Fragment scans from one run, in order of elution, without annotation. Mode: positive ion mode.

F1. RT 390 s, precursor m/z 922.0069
[922.0089] 100
[301.1335] 47
[301.0757] 10
[782.5717] 8
[302.1360] 8
[644.0227] 7
[135.0093] 6
[204.0577] 6
[241.0653] 5

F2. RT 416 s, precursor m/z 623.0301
[623.0362] 100
[540.0079] 98
[477.9906] 44
[558.0182] 31
[393.9678] 25
[475.9889] 21
[455.9799] 18
[413.9783] 17
[415.9751] 14
[541.0024] 11
[457.9756] 10
[395.9707] 9
[289.9433] 9
[351.9577] 8
[331.9473] 8
[559.0281] 8
[478.9846] 7
[267.9377] 6
[352.9427] 6
[204.9747] 6
[125.9902] 5
[349.9683] 5

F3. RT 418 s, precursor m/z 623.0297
[623.0310] 100
[540.0036] 91
[477.9895] 47
[558.0208] 39
[393.9709] 35
[475.9947] 29
[415.9731] 19
[455.9854] 19
[541.0068] 16
[413.9754] 15
[289.9377] 13
[331.9570] 12
[351.9622] 11
[333.9473] 8
[373.9648] 8
[559.0135] 8
[457.9792] 7
[329.9536] 7
[494.0046] 6
[478.9958] 6
[287.9392] 6
[269.9422] 5

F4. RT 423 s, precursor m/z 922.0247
[922.0120] 100
[184.0723] 24
[782.5607] 15
[301.1185] 12
[725.4899] 12
[599.4973] 11
[723.5059] 9
[724.4901] 7
[784.4860] 6
[146.9534] 5

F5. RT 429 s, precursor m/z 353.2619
[184.0704] 100
[264.2637] 34
[185.0732] 11
[124.9975] 7
[98.9835] 6
[265.2532] 6
[265.2764] 6
[266.2502] 5
[191.1829] 5
[256.2626] 5

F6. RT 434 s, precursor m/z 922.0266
[922.0189] 100
[146.9808] 25
[184.0686] 17
[782.5784] 15
[783.5808] 14
[723.4976] 10
[338.2773] 6
[349.2020] 6
[782.4471] 6
[330.9975] 6
[337.2704] 6
[756.5458] 6
[384.8009] 6
[600.5119] 5
[643.9441] 5
[644.0223] 5
[622.4716] 5
[782.5146] 5

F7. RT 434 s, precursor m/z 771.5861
[184.0718] 100
[146.9794] 12
[185.0761] 6
[760.5913] 6
[724.5097] 5
[599.5126] 4
[723.5012] 4

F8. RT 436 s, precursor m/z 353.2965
[184.0741] 100
[264.2671] 30
[265.2697] 11
[185.0714] 11
[266.2761] 9
[256.2606] 9
[142.1193] 5
[105.0736] 5
[351.2197] 5
[264.1768] 5
[241.0536] 4
[277.1541] 4
[124.9807] 4
[104.1024] 4
[331.8651] 4

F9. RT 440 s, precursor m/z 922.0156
[146.9815] 100
[782.5699] 36
[301.1293] 33
[783.5689] 31
[599.5007] 26
[723.4849] 24
[789.9780] 22
[723.4388] 20
[806.5745] 16
[366.1219] 15
[314.9907] 15
[577.5214] 14
[324.9931] 14
[600.5057] 14
[738.5873] 14
[677.9435] 12
[724.4335] 12
[574.4719] 12
[784.5798] 12
[181.0126] 12

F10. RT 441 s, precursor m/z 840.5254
[184.0707] 100
[146.9792] 56
[782.5620] 36
[599.5007] 21
[723.4919] 19
[783.5456] 11
[577.5229] 10
[784.5503] 10
[778.6118] 7
[780.6016] 6
[600.5000] 6
[578.5301] 6
[653.5721] 6
[697.4763] 6
[478.3271] 5
[204.0937] 5
[724.4117] 5
[239.2383] 5
[223.1544] 5
[724.5013] 5
[220.9287] 5
[189.1489] 5

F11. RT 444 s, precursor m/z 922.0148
[922.0067] 100
[146.9841] 38
[782.5776] 26
[783.5840] 12
[337.2722] 10
[723.5115] 10
[599.5011] 9
[783.5347] 8
[810.6077] 8
[325.0011] 8
[724.4488] 7
[577.5192] 6
[756.5260] 6
[255.9953] 6
[725.5095] 6
[184.0711] 6
[301.1387] 6
[204.0794] 6
[789.9843] 6
[175.1467] 5
[610.3218] 5

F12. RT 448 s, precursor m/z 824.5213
[184.0692] 100
[146.9754] 26
[756.5527] 21
[824.5128] 20
[542.2620] 14
[185.0773] 12
[500.2865] 9
[573.4904] 9
[478.3163] 8
[542.2215] 8
[641.6112] 8
[697.4451] 7
[184.0332] 7
[756.4796] 7
[577.5169] 6
[573.4330] 6
[766.4851] 6
[640.5845] 6
[641.4832] 5
[140.0692] 5
[757.5638] 5
[551.5032] 5

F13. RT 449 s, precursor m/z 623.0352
[540.0053] 100
[623.0262] 80
[558.0182] 33
[393.9713] 30
[477.9879] 29
[475.9972] 27
[455.9781] 16
[331.9575] 14
[415.9679] 11
[541.0139] 10
[413.9676] 10
[287.9496] 8
[289.9427] 7
[351.9490] 6
[373.9633] 6
[290.9294] 6
[395.9632] 5
[457.9791] 5
[292.9194] 5
[204.9686] 5
[479.0014] 5
[559.0195] 4

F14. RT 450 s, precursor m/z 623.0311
[540.0056] 100
[623.0292] 83
[477.9879] 36
[558.0108] 32
[393.9723] 26
[455.9853] 24
[331.9526] 18
[475.9929] 18
[415.9720] 14
[541.0030] 13
[351.9554] 12
[413.9797] 12
[457.9836] 11
[373.9629] 8
[289.9296] 7
[333.9586] 6
[125.9862] 5
[395.9614] 5
[349.9592] 5
[411.9836] 5
[245.9493] 5
[333.9330] 5

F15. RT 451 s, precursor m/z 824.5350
[184.0730] 100
[146.9805] 44
[640.6184] 16
[574.4998] 16
[757.5487] 12
[158.9605] 11
[543.2446] 10
[697.4774] 10
[573.4713] 10
[184.0402] 9
[757.4792] 8
[542.2400] 8
[575.4932] 8
[765.6034] 7
[764.5496] 7
[698.4836] 7
[782.5872] 7
[756.5065] 6
[756.5625] 6
[641.6061] 6
[164.9958] 5
[104.9782] 5

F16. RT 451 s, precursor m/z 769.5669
[184.0717] 100
[146.9774] 12
[185.0750] 8
[760.5909] 7
[723.4803] 6
[599.5022] 4
[724.4963] 4
[757.5551] 4
[629.5629] 4
[756.5586] 4
[697.4773] 3
[627.5275] 3
[184.0179] 3

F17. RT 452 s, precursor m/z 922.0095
[922.0200] 100
[146.9785] 34
[782.5701] 21
[723.5049] 21
[724.4858] 19
[184.0699] 17
[599.4974] 11
[783.5258] 10
[783.5642] 10
[98.9851] 10
[204.0843] 10
[600.4670] 9
[577.5107] 9
[366.1411] 8
[270.9804] 8
[291.0051] 7
[798.4464] 7
[578.5319] 7
[238.0320] 6
[374.7859] 6
[213.1879] 6
[443.3838] 6

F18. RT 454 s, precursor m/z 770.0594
[184.0723] 100
[146.9802] 11
[185.0718] 7
[760.6047] 5
[760.5668] 5
[761.5862] 5
[757.5526] 5
[599.4814] 5
[600.5004] 4
[723.4941] 4
[577.5031] 3

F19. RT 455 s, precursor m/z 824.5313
[184.0719] 100
[146.9772] 20
[185.0754] 19
[542.2386] 17
[640.5966] 17
[542.2661] 15
[697.4715] 13
[756.5317] 13
[264.2665] 12
[640.5613] 10
[573.4597] 9
[757.5240] 9
[641.5958] 7
[782.4933] 7
[478.3270] 7
[756.4581] 7
[303.9885] 7
[543.2687] 7
[782.5746] 7
[291.9778] 6
[187.0762] 6
[765.5815] 6

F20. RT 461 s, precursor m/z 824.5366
[184.0734] 100
[146.9786] 31
[640.6046] 16
[764.5852] 13
[222.0121] 12
[756.5398] 10
[542.2507] 10
[478.3272] 10
[697.4610] 10
[551.5076] 9
[542.2104] 9
[697.5050] 9
[757.5242] 7
[758.5817] 7
[641.5671] 6
[573.5003] 6
[765.5815] 6
[757.5819] 6
[641.5993] 5
[400.1244] 5
[204.0885] 5
[264.2736] 5

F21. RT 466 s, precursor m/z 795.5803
[184.0722] 100
[146.9794] 26
[185.0774] 12
[599.5029] 7
[625.5223] 6
[164.9871] 5
[186.0766] 4
[760.5823] 4
[599.4506] 4
[649.4330] 4
[578.5212] 3
[577.5095] 3
[655.5649] 3
[782.5695] 3
[783.5428] 3
[723.4642] 3
[723.5258] 3

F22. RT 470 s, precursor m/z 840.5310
[184.0731] 100
[782.5622] 41
[146.9808] 39
[723.4810] 27
[599.4937] 19
[724.4905] 19
[783.5724] 14
[204.0860] 12
[782.4878] 9
[600.5071] 7
[599.4467] 7
[185.0758] 7
[577.5173] 7
[723.4380] 7
[778.5933] 6
[601.5106] 6
[780.5211] 6
[186.0701] 5
[777.5942] 5
[784.5200] 5
[441.2365] 5
[724.4141] 5

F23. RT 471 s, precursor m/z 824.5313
[184.0706] 100
[146.9814] 81
[640.5968] 46
[764.5848] 24
[542.2665] 22
[756.5523] 17
[573.4829] 15
[697.4364] 13
[765.5665] 12
[551.4988] 11
[270.9854] 11
[542.2205] 10
[782.5597] 10
[764.5001] 9
[764.4644] 8
[758.5756] 8
[641.6082] 8
[478.3362] 8
[552.5081] 7
[134.9969] 7
[766.5521] 7
[698.4980] 7

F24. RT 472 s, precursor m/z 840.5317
[184.0726] 100
[146.9789] 31
[782.5613] 23
[723.5040] 14
[599.4896] 12
[204.0839] 12
[783.5714] 10
[600.4755] 8
[654.6236] 8
[840.5266] 7
[600.5109] 7
[577.5131] 6
[185.0779] 6
[164.9939] 5
[838.6855] 5
[655.6040] 4
[207.9942] 4
[779.5988] 4
[441.2469] 4
[783.5067] 4
[723.4130] 3
[577.4592] 3

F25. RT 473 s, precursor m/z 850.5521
[146.9787] 100
[782.5646] 74
[184.0709] 58
[599.4954] 42
[723.4946] 37
[783.5827] 29
[577.5227] 21
[783.5082] 15
[782.4531] 15
[600.4982] 14
[724.4610] 13
[204.0845] 12
[792.6391] 11
[783.4589] 9
[784.5717] 8
[780.5469] 8
[186.0780] 8
[441.2376] 8
[668.6013] 7
[200.9545] 6
[725.4790] 6
[123.1106] 6

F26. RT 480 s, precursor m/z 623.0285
[540.0085] 100
[623.0322] 85
[558.0213] 40
[477.9839] 34
[393.9670] 23
[455.9957] 20
[475.9955] 19
[351.9586] 17
[415.9673] 14
[541.0010] 13
[289.9418] 12
[478.9998] 11
[331.9481] 11
[457.9845] 11
[291.9305] 10
[413.9817] 9
[477.9317] 9
[478.9662] 7
[290.9249] 7
[349.9498] 7
[329.9535] 6
[391.9782] 6

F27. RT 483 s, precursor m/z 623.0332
[540.0045] 100
[623.0341] 91
[477.9842] 52
[558.0069] 39
[475.9975] 34
[455.9883] 27
[393.9626] 22
[415.9720] 18
[413.9741] 15
[331.9550] 15
[351.9609] 15
[353.9590] 14
[541.0140] 14
[413.9397] 10
[411.9893] 8
[289.9393] 7
[458.0028] 7
[274.9324] 7
[559.0244] 7
[204.9710] 6
[245.9350] 6
[247.9317] 6

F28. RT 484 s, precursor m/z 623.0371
[540.0066] 100
[623.0280] 93
[477.9897] 43
[475.9907] 39
[558.0201] 34
[455.9858] 28
[413.9701] 28
[393.9725] 25
[331.9547] 22
[541.0102] 16
[290.9286] 12
[351.9544] 12
[415.9671] 10
[247.9310] 10
[311.9525] 10
[289.9349] 8
[477.9059] 8
[395.9662] 8
[274.9290] 8
[329.9472] 7
[353.9630] 7
[287.9516] 7

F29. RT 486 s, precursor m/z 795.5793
[184.0720] 100
[146.9793] 19
[782.5687] 15
[723.4843] 11
[749.5083] 10
[783.5544] 7
[625.5189] 7
[724.4921] 7
[577.5107] 6
[782.4693] 5
[782.5085] 5
[185.0763] 5
[793.5845] 5
[756.5652] 4
[792.5077] 4
[750.4826] 4
[626.5103] 4
[784.5418] 3

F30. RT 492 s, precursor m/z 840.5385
[184.0732] 100
[146.9808] 52
[782.5485] 33
[723.4935] 32
[783.5625] 24
[599.5089] 16
[185.0786] 15
[577.4987] 12
[185.0596] 11
[724.5125] 11
[226.9536] 8
[837.6899] 8
[654.5885] 8
[784.6101] 8
[779.5988] 7
[808.5893] 7
[779.5652] 7
[186.0760] 7
[600.5020] 7
[778.5884] 7
[652.5966] 6
[625.5182] 6

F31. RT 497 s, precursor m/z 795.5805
[184.0724] 100
[782.5643] 16
[146.9807] 13
[749.5185] 9
[723.4830] 8
[723.5204] 7
[625.5248] 7
[724.4986] 6
[599.5116] 6
[750.5203] 6
[184.0228] 5
[185.0768] 5
[786.5871] 5
[783.5266] 5
[577.5103] 4
[600.4944] 4
[756.5136] 4
[752.5748] 4
[625.4227] 3
[792.6024] 3
[737.5318] 3
[782.4749] 3

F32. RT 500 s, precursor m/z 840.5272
[184.0737] 100
[146.9799] 61
[782.5684] 33
[599.4803] 18
[783.5706] 17
[723.4952] 15
[654.6135] 14
[577.5171] 13
[778.6163] 11
[724.5084] 11
[654.5767] 8
[164.9940] 7
[218.9180] 7
[658.5922] 6
[782.4807] 6
[109.0983] 6
[655.5825] 5
[837.6243] 5
[780.6174] 5
[578.5064] 5
[207.9935] 5
[226.9399] 5

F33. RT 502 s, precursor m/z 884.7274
[884.7404] 100
[305.9777] 37
[577.5160] 22
[146.9827] 16
[882.4899] 15
[184.0703] 13
[290.1989] 11
[283.0214] 11
[620.4852] 11
[697.4865] 11
[881.7640] 10
[882.7444] 9
[782.5520] 9
[341.3010] 8
[226.9225] 7
[268.0022] 7
[765.5911] 7
[694.5062] 7
[881.6801] 7
[200.9532] 7
[599.4740] 6
[270.9693] 6

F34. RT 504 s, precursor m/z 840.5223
[184.0706] 100
[146.9794] 64
[782.5717] 39
[723.4972] 23
[654.6161] 22
[599.5089] 14
[185.0802] 13
[578.5284] 12
[577.5302] 12
[783.5645] 11
[724.5063] 11
[782.4899] 10
[226.9362] 10
[778.5833] 9
[158.9577] 9
[599.4545] 9
[838.7032] 9
[723.4484] 8
[837.6753] 8
[600.4885] 7
[779.6107] 7
[654.5612] 7

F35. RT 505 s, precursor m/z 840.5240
[184.0726] 100
[146.9803] 59
[782.5705] 34
[783.5955] 14
[654.6060] 13
[599.5012] 12
[185.0753] 11
[723.5040] 11
[837.6844] 10
[655.6068] 10
[783.5328] 10
[778.5981] 9
[200.9562] 9
[226.9421] 9
[600.4973] 8
[577.4567] 8
[270.9612] 7
[838.6891] 7
[838.6317] 7
[779.6197] 7
[577.5012] 6
[656.6335] 6

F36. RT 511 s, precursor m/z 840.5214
[184.0707] 100
[146.9816] 57
[782.5564] 32
[654.6107] 27
[599.4996] 22
[577.5145] 21
[778.6136] 17
[837.6393] 16
[599.4600] 15
[783.5587] 14
[779.5970] 14
[164.9898] 13
[723.4878] 13
[185.0805] 11
[724.4707] 10
[226.9485] 10
[207.9935] 10
[655.5781] 9
[158.9639] 9
[837.6833] 9
[95.0851] 7
[780.6194] 7

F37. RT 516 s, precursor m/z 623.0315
[540.0042] 100
[623.0333] 95
[558.0193] 51
[477.9901] 43
[475.9958] 29
[331.9350] 20
[415.9666] 18
[457.9969] 14
[393.9521] 14
[216.9083] 14
[167.9986] 13
[478.9876] 13
[413.9564] 13
[478.9609] 13
[540.9957] 12
[351.9458] 12
[264.2677] 11
[352.9521] 11
[559.0149] 11
[413.9986] 11
[475.9571] 10
[353.9707] 10

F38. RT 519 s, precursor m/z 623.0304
[623.0370] 100
[540.0085] 85
[477.9893] 49
[558.0180] 33
[475.9928] 28
[393.9714] 25
[455.9889] 23
[415.9741] 16
[331.9543] 16
[289.9340] 14
[413.9727] 14
[540.9934] 13
[478.9740] 13
[311.9505] 11
[264.2644] 11
[287.9356] 10
[391.9782] 10
[247.9296] 10
[373.9658] 9
[351.9648] 8
[393.9203] 8
[395.9591] 8

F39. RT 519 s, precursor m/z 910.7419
[910.7430] 100
[305.9836] 23
[146.9814] 20
[907.7399] 16
[226.9470] 15
[216.9222] 13
[628.4672] 12
[629.4795] 12
[723.4872] 12
[782.5815] 12
[290.2083] 11
[603.5325] 10
[782.5544] 9
[808.5756] 9
[603.4730] 7
[647.5199] 7
[306.9692] 7
[605.5482] 7
[630.4946] 7
[783.5361] 7
[184.0697] 7
[606.5419] 6

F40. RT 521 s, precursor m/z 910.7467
[910.7517] 100
[305.9780] 23
[290.2105] 23
[146.9746] 19
[226.9557] 14
[628.5001] 14
[782.5504] 13
[629.4752] 10
[723.5215] 10
[599.4836] 10
[603.5266] 8
[908.7869] 7
[646.5167] 7
[135.0040] 7
[908.7208] 7
[907.7692] 6
[908.5085] 6
[368.8942] 6
[626.5377] 6
[783.5532] 6
[604.5091] 5
[308.2244] 5

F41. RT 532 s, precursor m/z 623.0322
[540.0101] 100
[623.0324] 88
[558.0145] 34
[393.9730] 32
[477.9822] 29
[475.9969] 26
[455.9890] 25
[226.9461] 24
[413.9727] 24
[351.9565] 22
[158.9639] 17
[331.9611] 16
[557.9717] 13
[216.9139] 13
[415.9535] 12
[541.0120] 12
[287.9426] 11
[373.9705] 11
[268.9936] 11
[289.9430] 10
[349.9678] 9
[134.9997] 9

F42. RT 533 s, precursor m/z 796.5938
[184.0702] 100
[146.9807] 37
[226.9504] 15
[200.9515] 13
[216.9231] 13
[134.9995] 11
[185.0769] 8
[749.5004] 8
[218.9156] 7
[723.4703] 7
[185.0585] 6
[109.0994] 6
[752.5232] 6
[627.5015] 6
[782.5599] 6
[599.5008] 5
[147.9866] 5
[542.2707] 5
[468.7238] 5
[577.5061] 5
[783.5428] 5
[222.0099] 5

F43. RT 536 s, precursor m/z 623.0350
[623.0289] 100
[540.0034] 92
[475.9856] 66
[477.9898] 53
[455.9815] 43
[393.9654] 42
[558.0196] 41
[331.9533] 34
[226.9498] 34
[216.9178] 28
[478.9790] 19
[158.9631] 18
[559.0107] 16
[351.9652] 15
[415.9657] 15
[475.9371] 15
[227.9438] 14
[289.9427] 14
[541.0101] 14
[457.9738] 12
[291.9374] 12
[245.9447] 12

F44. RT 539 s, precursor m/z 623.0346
[540.0018] 100
[623.0318] 82
[216.9212] 44
[477.9921] 35
[558.0241] 34
[226.9510] 29
[475.9941] 23
[413.9865] 18
[393.9656] 18
[200.9485] 18
[541.0023] 16
[291.9407] 15
[455.9962] 15
[158.9649] 14
[455.9718] 13
[331.9581] 13
[457.9806] 12
[415.9733] 11
[351.9621] 11
[539.8988] 11
[602.0230] 10
[290.9337] 9

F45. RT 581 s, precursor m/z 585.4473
[585.4467] 100
[529.3915] 14
[200.9505] 8
[226.9472] 6
[176.0635] 5
[216.9186] 5
[135.0011] 5
[530.3814] 5
[583.4238] 4
[176.9867] 4
[242.8125] 3
[244.9674] 3

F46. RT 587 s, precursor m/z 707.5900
[707.5945] 100
[226.9526] 40
[216.9253] 25
[425.3527] 13
[158.9618] 12
[184.0737] 10
[176.0469] 9
[705.5950] 9
[200.9495] 8
[294.9398] 8
[301.0471] 7
[134.9938] 6
[343.2091] 6
[158.9195] 6
[308.1246] 6
[310.9140] 6
[705.5042] 6
[250.8793] 5
[232.8927] 5
[260.9568] 5
[268.8914] 5
[367.2575] 5

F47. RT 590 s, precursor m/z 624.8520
[622.0241] 100
[226.9490] 57
[216.9227] 34
[158.9622] 20
[540.0024] 17
[623.0533] 13
[623.0233] 12
[477.9876] 9
[283.2600] 9
[413.9820] 8
[134.9969] 8
[622.9789] 7
[495.0027] 6
[218.9061] 5
[297.2843] 4
[219.9148] 4
[289.9312] 4
[331.9538] 4
[557.9936] 4
[559.5218] 4
[218.8826] 4
[478.9431] 4

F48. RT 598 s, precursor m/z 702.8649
[226.9496] 100
[158.9632] 48
[335.2199] 14
[294.9437] 10
[335.2478] 9
[362.9230] 9
[200.9539] 6
[227.9564] 5
[134.9995] 4
[216.9074] 4
[228.9217] 4
[228.9518] 4
[184.0738] 4
[336.1804] 4
[158.9353] 4
[206.8898] 4
[298.0138] 3
[229.9559] 3
[244.9759] 3
[176.0617] 3
[218.9172] 3
[294.9082] 3

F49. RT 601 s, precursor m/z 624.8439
[622.0289] 100
[226.9505] 41
[216.9209] 25
[158.9634] 21
[539.9995] 16
[623.0284] 15
[218.9247] 10
[621.9218] 10
[477.9974] 7
[289.9481] 7
[621.8829] 6
[294.9351] 5
[557.9858] 5
[200.9579] 5
[226.9094] 5
[352.8730] 4
[287.9514] 4
[176.0477] 4
[351.0008] 4
[132.9875] 4
[213.1633] 4
[415.9715] 4

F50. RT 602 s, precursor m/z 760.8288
[184.0714] 100
[226.9504] 52
[216.9235] 26
[218.9168] 9
[352.9005] 9
[158.9575] 7
[200.9543] 7
[185.0774] 6
[420.8665] 6
[362.9199] 5
[216.8962] 4
[135.0068] 4
[354.8933] 4
[217.9152] 4
[294.9388] 4
[228.9531] 3
[352.9915] 3

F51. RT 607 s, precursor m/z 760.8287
[184.0723] 100
[226.9525] 60
[216.9206] 20
[218.9197] 9
[134.9972] 7
[352.8837] 6
[362.9331] 5
[146.9745] 5
[420.8515] 5
[294.9366] 4
[200.9554] 4
[270.9820] 4
[158.9616] 4
[354.8978] 4
[336.9319] 3

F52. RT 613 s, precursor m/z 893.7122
[893.7234] 100
[226.9483] 45
[319.2317] 18
[216.9229] 18
[200.9477] 11
[319.2039] 11
[891.7018] 11
[638.4734] 10
[352.9011] 9
[613.4979] 9
[270.9703] 8
[637.4783] 7
[362.9204] 7
[420.8954] 6
[611.4647] 6
[640.4870] 6
[420.8519] 5
[597.4902] 5
[121.1029] 5
[301.2005] 5
[488.8582] 5
[574.5106] 5

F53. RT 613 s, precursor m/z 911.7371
[911.7330] 100
[226.9477] 27
[335.2106] 22
[909.7385] 20
[909.8538] 19
[908.7399] 18
[909.7056] 18
[200.9544] 16
[908.8374] 16
[629.4716] 15
[158.9651] 14
[270.9713] 13
[657.4857] 12
[655.4724] 11
[290.2173] 10
[304.9723] 10
[907.7704] 10
[294.9403] 9
[216.9248] 9
[362.9255] 8
[909.6578] 8
[625.5137] 8

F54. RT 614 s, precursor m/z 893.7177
[893.7178] 100
[226.9499] 45
[319.2258] 22
[637.4683] 13
[352.8914] 12
[216.9169] 12
[613.4700] 10
[891.7045] 9
[420.8817] 8
[270.9837] 7
[637.4263] 7
[135.0024] 7
[891.6581] 6
[336.9309] 6
[362.9026] 6
[597.4913] 6
[637.5257] 6
[430.9113] 6
[362.9377] 5
[575.4995] 5
[612.4466] 5
[158.9715] 5

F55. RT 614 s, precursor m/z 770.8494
[226.9494] 100
[158.9604] 23
[362.9195] 14
[294.9406] 14
[216.9080] 9
[134.9958] 9
[430.9190] 7
[184.0672] 4
[702.5667] 4
[227.9500] 4
[162.0493] 4
[701.5782] 4
[701.6207] 4
[327.2209] 4
[174.9577] 4
[707.5578] 4
[227.8945] 3
[301.2040] 3
[460.8952] 3
[270.9447] 3
[365.0394] 3
[164.0123] 3

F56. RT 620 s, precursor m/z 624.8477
[622.0260] 100
[226.9491] 55
[216.9245] 40
[540.0083] 25
[158.9635] 25
[623.0237] 18
[621.9442] 14
[477.9731] 13
[621.9048] 11
[415.9735] 10
[558.0184] 9
[200.9516] 8
[540.9926] 8
[216.8844] 8
[218.9121] 8
[413.9705] 7
[176.0665] 6
[248.9798] 6
[228.9537] 6
[331.9435] 6
[227.9495] 5
[333.9529] 5

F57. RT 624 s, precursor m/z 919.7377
[919.7370] 100
[319.2281] 17
[226.9444] 14
[637.4767] 13
[640.5032] 9
[639.5037] 9
[783.5864] 7
[917.7216] 7
[915.7078] 7
[601.5258] 6
[916.7314] 6
[623.4987] 5
[782.5576] 4
[599.5057] 4
[301.2054] 4
[638.4585] 4
[133.0971] 3
[916.7748] 3
[158.9604] 3
[216.9163] 3
[637.3730] 3
[146.9902] 3

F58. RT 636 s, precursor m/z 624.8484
[622.0319] 100
[226.9506] 34
[216.9252] 19
[623.0176] 15
[158.9622] 12
[539.9852] 12
[558.0054] 11
[393.9687] 7
[475.9514] 6
[289.9449] 6
[311.3002] 6
[477.9932] 5
[621.9163] 5
[621.8494] 5
[218.9108] 5
[176.0645] 5
[331.9557] 5
[217.0737] 5
[352.9521] 4
[202.9951] 4
[456.0003] 4
[294.9450] 4

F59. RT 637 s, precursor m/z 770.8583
[226.9519] 100
[158.9634] 17
[362.9235] 11
[294.9357] 8
[701.5870] 5
[363.9312] 3
[270.9706] 3
[107.9681] 3
[498.9080] 3
[430.9076] 3

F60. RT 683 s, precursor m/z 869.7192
[869.7280] 100
[226.9511] 36
[867.6918] 27
[270.9780] 18
[158.9636] 17
[321.2463] 12
[587.4655] 12
[319.2307] 11
[200.9558] 11
[135.0045] 10
[613.4686] 8
[97.1058] 8
[317.2018] 7
[642.5037] 7
[111.0990] 6
[312.0433] 6
[588.4412] 6
[641.5240] 6
[293.2081] 6
[354.2102] 6
[201.1298] 6
[586.4788] 6

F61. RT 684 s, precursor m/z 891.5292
[226.9524] 100
[158.9611] 78
[270.9848] 10
[159.9722] 8
[889.7515] 7
[687.5895] 7
[887.7289] 6
[112.9972] 5
[342.8537] 5
[888.7154] 5
[637.4771] 5
[294.9327] 5
[611.4741] 4
[552.5010] 4
[824.6851] 4
[128.1452] 4
[134.9992] 4
[331.1915] 4

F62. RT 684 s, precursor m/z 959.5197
[226.9494] 100
[158.9642] 48
[294.9371] 12
[294.9189] 9
[227.9568] 6
[895.7506] 5
[226.8906] 5
[159.9636] 4
[895.7148] 4
[430.9245] 4
[149.1407] 4
[895.3414] 3
[956.7694] 3

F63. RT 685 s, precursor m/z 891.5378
[158.9601] 100
[226.9487] 79
[319.2172] 15
[158.9191] 12
[889.7303] 10
[140.1039] 10
[420.8636] 8
[239.2464] 8
[154.1190] 8
[293.2024] 7
[888.7612] 7
[887.7192] 7
[639.5051] 7
[176.9789] 7
[614.4871] 6
[198.9628] 6
[146.9716] 6
[158.8893] 6
[321.2410] 6
[204.0612] 6

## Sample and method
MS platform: maXis
Method: positive mode LC-MS/MS, maXis
Run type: blank
Title: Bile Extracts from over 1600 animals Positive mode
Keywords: Bile Acids, Animals, Bile Salts
